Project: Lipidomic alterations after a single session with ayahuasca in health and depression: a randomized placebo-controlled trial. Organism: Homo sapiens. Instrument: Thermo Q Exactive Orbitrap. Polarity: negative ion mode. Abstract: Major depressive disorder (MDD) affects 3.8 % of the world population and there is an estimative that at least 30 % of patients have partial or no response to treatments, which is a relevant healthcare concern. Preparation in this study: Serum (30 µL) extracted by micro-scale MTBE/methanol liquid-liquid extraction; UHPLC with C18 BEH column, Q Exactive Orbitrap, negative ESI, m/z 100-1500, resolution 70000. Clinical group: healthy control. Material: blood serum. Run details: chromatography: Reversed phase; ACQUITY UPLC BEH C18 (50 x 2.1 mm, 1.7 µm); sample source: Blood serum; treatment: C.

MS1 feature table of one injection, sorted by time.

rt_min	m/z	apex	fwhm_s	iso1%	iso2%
1.29	200.054	9.1e4	13	-	-
1.29	172.950	9.1e4	50	-	-
1.29	172.965	8.7e4	24	-	-
1.29	176.984	7.1e4	55	-	-
1.30	755.073	1.0e5	6	-	-
1.30	519.260	9.0e4	5	-	-
1.30	877.402	8.9e4	4	-	-
1.31	141.011	4.0e5	13	-	-
1.31	146.960	1.2e5	24	-	-
1.31	131.046	9.2e4	15	-	-
1.33	758.047	2.8e5	5	46	-
1.33	118.051	1.9e5	15	-	-
1.34	146.972	1.3e5	50	-	-
1.34	207.012	9.5e4	47	-	-
1.34	176.009	7.3e4	16	-	-
1.35	417.322	8.5e4	73	-	-
1.36	315.927	3.9e5	65	-	-
1.36	203.028	2.0e5	17	-	-
1.36	146.971	1.1e5	46	-	-
1.39	144.028	2.0e5	22	-	-
1.39	412.905	2.0e5	14	-	-
1.39	764.329	1.9e5	5	-	-
1.39	434.886	7.9e4	17	-	-
1.39	494.908	7.7e4	25	-	-
1.40	320.997	2.7e5	21	-	-
1.40	157.994	1.9e5	21	-	-
1.40	408.879	9.2e4	25	-	-
1.40	737.310	8.4e4	5	-	-
1.40	374.920	8.3e4	19	-	-
1.40	239.096	7.6e4	31	-	-
1.40	625.164	7.4e4	4	-	-
1.41	238.994	1.9e5	16	-	-
1.41	270.935	1.8e5	16	-	-
1.41	352.938	1.2e5	18	-	-
1.41	162.940	9.4e4	16	-	-
1.43	403.000	1.2e5	16	-	-
1.43	200.174	1.1e5	19	-	-
1.43	430.861	1.1e5	24	-	-
1.43	214.969	7.9e4	56	-	-
1.44	158.989	3.2e5	19	-	-
